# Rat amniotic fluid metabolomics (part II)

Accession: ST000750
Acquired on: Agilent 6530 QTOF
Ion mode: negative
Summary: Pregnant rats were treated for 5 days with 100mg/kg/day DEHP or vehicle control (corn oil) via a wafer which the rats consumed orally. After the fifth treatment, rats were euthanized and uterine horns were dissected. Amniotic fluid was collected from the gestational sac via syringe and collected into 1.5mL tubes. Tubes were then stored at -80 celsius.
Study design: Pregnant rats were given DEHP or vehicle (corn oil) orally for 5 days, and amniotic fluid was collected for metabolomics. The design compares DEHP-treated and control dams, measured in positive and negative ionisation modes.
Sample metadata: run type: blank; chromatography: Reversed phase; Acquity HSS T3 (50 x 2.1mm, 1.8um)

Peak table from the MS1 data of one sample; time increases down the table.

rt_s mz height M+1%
1411 892.595 1.5e3 -
1412 497.341 6.0e3 45
1412 462.370 2.6e3 -
1412 610.445 2.0e3 -
1412 836.558 5.9e3 50
1412 914.575 4.3e3 53
1412 461.363 2.8e3 -
1412 976.544 2.2e3 60
1412 854.588 2.0e3 -
1412 982.561 1.7e3 60
1412 828.577 1.6e3 -
1413 255.232 1.0e4 18
1413 481.331 2.9e3 37
1413 227.201 2.6e3 -
1413 162.839 2.3e3 -
1413 593.478 2.7e3 -
1413 138.895 2.3e3 -
1413 160.842 2.0e3 -
1413 595.480 2.0e3 -
1413 182.900 1.7e3 -
1414 551.466 4.8e3 -
1414 325.310 2.0e3 -
1414 609.396 1.8e3 -
1414 550.454 1.6e3 -
1414 543.437 1.5e3 -
1414 667.469 9.2e3 42
1414 677.498 6.5e3 45
1414 894.586 4.6e3 54
1414 636.461 3.7e3 37
1414 552.467 2.9e3 -
1414 425.364 2.7e3 28
1414 542.434 2.6e3 -
1414 886.568 2.2e3 -
1415 607.422 4.7e3 41
1415 732.522 3.8e3 45
1415 619.419 2.6e3 43
1415 449.198 1.8e3 -
1415 484.251 6.1e3 40
1415 379.276 4.9e3 20
1415 459.226 4.2e3 32
1415 440.223 2.5e3 -
1415 441.243 1.6e3 -
1416 742.545 7.4e3 52
1416 839.464 1.6e3 -
1416 849.493 9.4e3 48
1416 855.513 5.7e3 51
1416 764.528 3.4e3 45
1416 782.534 2.8e3 -
1416 725.503 2.0e3 54
1416 659.506 1.7e3 34
1416 845.485 1.7e3 -
1417 917.479 5.1e3 54
1417 805.480 4.6e3 -
1417 777.494 4.5e3 43
1417 985.467 2.0e3 53
1417 923.495 1.6e3 58
1418 387.325 3.1e3 33
1418 796.514 1.5e3 56
1418 531.441 4.6e3 38
1418 481.423 1.7e3 -
1418 171.138 1.6e3 -
1419 162.839 2.4e3 -
1419 160.842 2.0e3 -
1419 523.362 1.9e3 -
1419 207.925 1.7e3 -
1419 182.898 1.7e3 -
1419 248.962 2.4e3 -
1419 597.450 2.0e3 -
1419 227.201 2.0e3 -
1419 652.456 1.9e3 -
1419 772.514 1.7e3 53
1419 362.942 1.6e3 -
1419 483.327 1.6e3 -
1420 870.587 8.3e3 -
1420 872.600 5.7e3 40
1420 722.506 5.2e3 44
1420 510.267 2.3e3 41
1420 599.465 1.9e3 -
1420 485.251 1.7e3 -
1420 938.573 1.6e3 -
1420 704.436 2.7e3 -
1420 679.409 1.8e3 61
1420 409.367 1.6e3 -
1421 730.547 5.5e3 52
1421 435.383 1.8e3 -
1421 583.352 1.5e3 -
1421 943.497 4.1e3 62
1421 657.495 3.2e3 40
1421 677.492 3.0e3 -
1421 806.521 1.8e3 43
1421 865.487 1.5e3 -
1422 875.509 9.0e3 49
1422 831.496 4.1e3 58
1422 896.590 8.3e3 57
1422 701.500 4.9e3 49
1422 974.603 4.2e3 49
1422 685.524 1.8e3 -
1422 783.537 1.6e3 50
1422 899.580 1.6e3 -
1422 842.557 1.6e3 56
1423 619.289 5.2e3 36
1423 881.526 5.1e3 49
1423 790.540 3.9e3 58
1423 803.511 3.8e3 54
1423 767.548 2.1e3 47
1424 653.499 7.8e3 46
1424 351.326 2.2e3 33
1424 949.511 1.6e3 57
1424 684.407 7.3e3 63
1424 611.409 7.0e3 44
1424 818.554 6.7e3 53
1424 643.470 5.3e3 49
1424 886.556 2.5e3 53
1424 641.405 1.6e3 63
1425 750.530 8.5e3 44
1425 659.384 4.8e3 44
1425 765.573 3.3e3 -
1425 714.552 3.3e3 51
1425 580.449 2.4e3 -
1425 698.388 2.2e3 67
1425 595.489 1.9e3 -
1425 846.513 1.5e3 -
1425 649.362 1.5e3 65
1425 704.446 2.1e3 -
1426 721.550 7.5e3 46
1426 691.474 2.9e3 50
1426 749.517 2.3e3 -
1426 138.893 2.2e3 -
1426 688.444 1.6e3 -
1426 148.929 1.5e3 -
1426 871.589 4.3e3 -
1427 439.380 8.5e3 26
1428 607.424 9.4e3 41
1428 822.530 5.9e3 49
1428 863.510 5.7e3 53
1428 597.395 4.2e3 35
1428 869.527 4.1e3 -
1428 792.536 2.1e3 -
1428 999.484 1.7e3 -
1428 763.558 5.9e3 43
1428 363.327 5.7e3 27
1428 931.497 3.8e3 46
1428 791.514 3.2e3 -
1429 679.515 9.7e3 47
1429 761.539 2.2e3 -
1429 449.369 1.9e3 -
1429 669.485 9.3e3 44
1429 164.926 2.9e3 -
1429 115.920 1.6e3 -
1430 173.926 5.7e3 -
1430 129.936 5.0e3 -
1430 134.892 3.9e3 -
1430 163.898 3.8e3 -
1430 839.549 2.9e3 53
1430 119.908 3.5e3 -
1430 325.308 2.3e3 -
1430 165.894 1.6e3 -
1431 242.943 4.7e3 -
1431 866.516 3.6e3 45
1431 928.484 1.7e3 -
1431 788.506 3.0e3 55
1431 579.459 2.6e3 -
1431 310.931 1.6e3 -
1431 934.498 1.5e3 44
1432 555.467 6.8e3 -
1432 556.457 1.8e3 -
1432 830.510 9.8e3 52
1432 812.550 4.6e3 63
1432 814.528 2.3e3 -
1432 640.421 1.6e3 -
1433 377.342 4.1e3 21
1433 533.457 2.3e3 -
1433 698.557 2.1e3 49
1433 842.517 9.7e3 49
1433 764.503 8.0e3 46
1433 910.504 3.0e3 51
1433 227.201 2.2e3 -
1434 904.488 3.2e3 63
1434 972.475 2.6e3 58
1434 218.954 2.3e3 -
1434 978.494 1.7e3 70
1434 848.546 8.3e3 50
1434 132.868 3.3e3 -
1434 445.367 2.7e3 -
1434 231.931 2.1e3 -
1434 362.943 2.1e3 -
1434 351.326 1.6e3 36
1434 201.889 1.6e3 -
1434 838.520 1.5e3 -
1435 481.334 4.0e3 34
1435 916.536 1.8e3 54
1435 170.870 1.8e3 -
1435 489.216 1.6e3 -
1435 172.869 1.6e3 -
1435 255.233 9.2e3 19
1435 759.566 8.5e3 49
1435 162.839 2.8e3 -
1435 693.488 2.3e3 -
1435 419.352 2.3e3 34
1436 283.264 6.2e3 22
